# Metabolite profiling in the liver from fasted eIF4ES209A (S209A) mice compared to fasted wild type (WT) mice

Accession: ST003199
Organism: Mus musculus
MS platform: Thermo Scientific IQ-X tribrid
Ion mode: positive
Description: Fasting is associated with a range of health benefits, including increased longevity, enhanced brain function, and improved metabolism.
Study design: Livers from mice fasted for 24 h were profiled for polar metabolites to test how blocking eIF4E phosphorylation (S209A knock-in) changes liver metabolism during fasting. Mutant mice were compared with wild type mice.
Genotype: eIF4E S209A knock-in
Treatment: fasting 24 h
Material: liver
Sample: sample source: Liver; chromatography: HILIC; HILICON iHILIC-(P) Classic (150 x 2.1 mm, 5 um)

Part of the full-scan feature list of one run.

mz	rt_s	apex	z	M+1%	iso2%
343.296	121	1.3e6	1	22	-
344.280	123	6.1e6	1	20	2
366.264	123	8.1e5	-	-	-
295.165	123	7.6e5	1	16	-
438.322	123	6.9e5	1	30	-
203.139	123	6.7e5	1	9	-
298.347	123	4.9e5	-	-	-
416.338	124	3.9e6	1	25	4
342.264	124	3.4e6	1	21	-
149.074	126	3.7e6	1	5	4
414.322	126	3.4e6	1	25	-
261.127	126	1.4e6	-	-	-
279.137	126	1.3e6	1	10	-
182.092	126	7.7e5	-	-	-
130.086	126	7.2e5	-	-	-
536.335	126	5.7e5	1	29	-
272.041	126	5.3e5	-	-	-
134.081	127	2.2e6	-	-	-
412.307	127	1.2e6	1	24	-
200.128	127	9.1e5	-	-	-
233.150	127	7.8e5	1	12	-
116.071	127	6.4e5	-	-	-
218.139	127	5.8e5	-	-	-
227.176	129	6.6e6	1	11	-
316.249	129	5.6e6	1	19	-
386.291	129	5.2e6	1	24	-
388.307	129	3.3e6	1	23	-
151.097	129	2.0e6	-	-	-
229.155	129	1.9e6	1	11	-
300.200	129	6.3e5	-	-	-
302.215	129	6.1e5	-	-	-
161.092	129	5.8e5	-	-	-
430.317	129	4.9e5	1	25	-
90.055	129	4.8e5	-	-	-
384.275	130	6.0e6	1	22	-
314.233	130	3.2e6	1	17	-
253.118	130	1.2e6	1	14	-
226.180	130	1.1e6	1	11	69
148.043	130	1.0e6	-	-	-
312.217	130	6.0e5	-	-	-
288.217	132	3.7e6	1	15	-
124.087	132	2.3e6	1	6	-
274.184	132	2.1e6	1	16	-
360.275	132	2.0e6	1	21	-
358.259	132	1.3e6	1	19	-
305.161	132	5.2e5	1	17	-
162.058	132	5.1e5	-	-	-
247.167	133	7.1e6	-	-	-
188.092	133	1.1e6	-	-	-
120.066	141	2.1e6	1	4	-
332.243	146	6.4e5	1	23	-
123.059	147	2.7e6	1	5	16
124.052	147	1.1e6	1	10	-
123.050	147	6.2e5	-	-	-
123.055	149	1.6e8	1	0	-
124.059	149	1.2e7	1	3	-
90.091	149	5.0e5	-	-	-
161.092	150	3.1e6	1	7	-
298.097	150	1.5e6	1	13	5
144.066	150	1.1e6	1	6	-
189.123	150	8.7e5	1	8	-
139.050	153	2.4e6	1	6	-
121.040	153	6.2e5	-	-	-
153.066	155	5.5e6	1	7	-
146.027	156	1.8e6	1	5	4
147.076	158	5.5e5	1	6	-
219.134	160	1.9e6	1	8	-
168.066	160	1.5e6	1	8	2
226.180	161	7.0e5	1	15	-
170.093	161	6.6e5	1	8	23
167.093	161	4.9e5	1	9	-
124.087	163	1.5e6	-	-	-
150.058	163	1.2e6	-	-	-
248.169	163	8.0e5	1	9	2
215.139	163	5.5e5	1	8	-
231.134	164	1.2e6	1	10	-
169.061	164	4.8e5	1	7	-
260.186	169	2.6e6	1	14	1
170.081	169	6.7e5	1	8	-
260.161	169	6.1e5	1	11	-
250.094	170	4.5e7	1	11	1
148.043	170	3.1e6	1	5	4
461.182	170	1.1e6	1	19	4
136.062	170	9.4e5	-	-	-
251.091	170	4.9e5	-	-	-
171.149	174	1.2e6	1	11	-
88.022	180	5.1e5	-	-	-
134.027	181	3.7e6	1	4	4
98.071	183	5.8e5	-	-	-
142.086	183	5.0e5	1	7	-
134.081	184	5.2e5	-	-	-
190.108	187	3.2e6	1	8	1
212.102	187	1.7e6	1	9	-
172.097	187	1.0e6	1	8	-
189.124	189	2.6e6	1	8	-
217.119	189	1.5e6	1	9	1
302.197	189	7.5e5	1	15	-
150.113	195	5.5e5	1	7	-
246.170	198	2.9e6	1	9	-
220.118	199	2.4e7	1	10	1
242.100	201	7.6e5	1	10	-
220.136	204	7.9e5	1	11	4
203.110	204	5.1e5	1	9	5
240.102	211	1.4e7	1	16	1
171.077	211	2.9e6	1	7	-
104.071	211	2.2e6	1	4	-
180.033	211	2.1e6	1	5	4
162.076	211	1.2e6	1	6	-
230.085	211	9.5e5	1	10	5
165.114	211	7.4e5	1	7	-
288.181	211	7.0e5	1	16	5
230.140	211	6.9e5	-	-	-
207.124	211	6.6e5	1	11	-
122.081	211	6.4e5	1	4	-
90.091	211	5.7e5	-	-	-
247.167	213	5.4e6	-	-	-
251.078	213	3.5e6	1	9	-
758.570	213	2.3e6	1	43	-
124.087	213	1.9e6	1	6	-
806.570	213	1.2e6	1	55	-
496.340	213	1.1e6	1	23	-
782.570	213	9.4e5	1	45	-
137.046	216	2.1e6	1	5	-
377.147	219	5.4e5	1	19	-
115.087	222	8.2e5	1	5	-
496.341	225	7.9e5	1	26	-
232.155	228	1.7e7	1	11	1
268.091	230	6.2e5	-	-	-
268.104	231	1.0e8	1	11	1
212.095	231	1.4e7	1	7	-
479.192	231	3.5e6	1	19	4
124.087	233	1.5e6	-	-	-
496.340	233	8.1e5	1	30	-
194.085	233	6.5e5	-	-	-
136.062	234	1.7e7	1	5	-
141.066	237	9.0e6	1	7	-
257.113	237	8.8e5	1	11	-
95.060	237	8.1e5	1	4	-
114.055	237	6.5e5	1	8	-
114.066	239	2.3e7	1	4	-
227.125	241	1.7e6	1	9	-
758.570	244	3.1e6	1	46	17
496.341	244	2.4e6	1	25	-
524.372	244	7.5e5	-	-	-
784.583	244	5.5e5	1	45	-
130.050	248	6.4e5	1	5	-
276.127	250	2.3e6	1	12	4
271.093	251	9.1e5	1	12	-
173.067	251	8.1e5	1	5	-
214.091	251	6.1e5	-	-	-
806.570	253	2.0e6	1	45	21
782.570	253	1.3e6	1	50	-
166.072	253	7.8e5	1	6	-
250.094	253	6.2e5	1	10	-
220.118	253	5.1e5	-	-	-
756.554	253	5.0e5	1	42	-
496.341	254	2.8e6	1	25	5
520.340	254	8.4e5	1	27	-
524.372	254	6.6e5	1	30	5
276.181	254	5.7e5	1	13	-
234.077	256	1.7e6	1	7	4
250.051	256	9.5e5	1	6	8
294.155	256	9.3e5	1	11	-
158.118	259	1.4e7	1	9	-
260.150	264	2.9e6	1	12	2
218.139	267	3.1e7	1	11	1
344.207	267	1.0e6	1	18	2
166.086	268	5.4e7	1	10	-
137.046	268	4.7e7	1	6	-
120.081	268	1.5e7	1	9	-
302.125	268	2.8e6	1	14	1
187.108	268	8.3e5	1	9	-
138.043	268	6.2e5	1	5	-
103.054	268	4.8e5	1	7	-
217.119	270	7.1e5	1	18	-
120.081	271	1.1e7	1	12	-
132.102	271	1.0e6	1	6	-
159.028	271	5.9e5	1	5	-
229.155	273	9.4e5	1	10	-
171.113	274	3.0e6	-	-	-
226.181	274	5.5e5	1	13	-
212.095	276	1.3e7	1	7	4
104.071	276	2.3e6	-	-	-
191.103	276	1.1e6	-	-	-
232.130	276	6.6e5	1	8	-
114.055	276	6.5e5	1	5	-
234.077	276	5.6e5	1	8	-
362.087	277	6.8e5	1	12	-
144.982	277	6.2e5	-	-	-
194.085	277	6.1e5	1	10	-
198.088	279	1.4e7	1	8	-
219.098	279	1.4e6	1	8	-
240.091	281	4.2e6	1	7	4
200.128	282	4.8e5	1	10	-
144.102	284	1.8e7	1	8	-
233.114	285	1.7e6	1	9	-
276.181	287	3.2e6	1	13	1
172.097	287	1.1e6	1	8	-
112.051	287	8.7e5	1	3	-
123.055	288	8.0e5	-	-	-
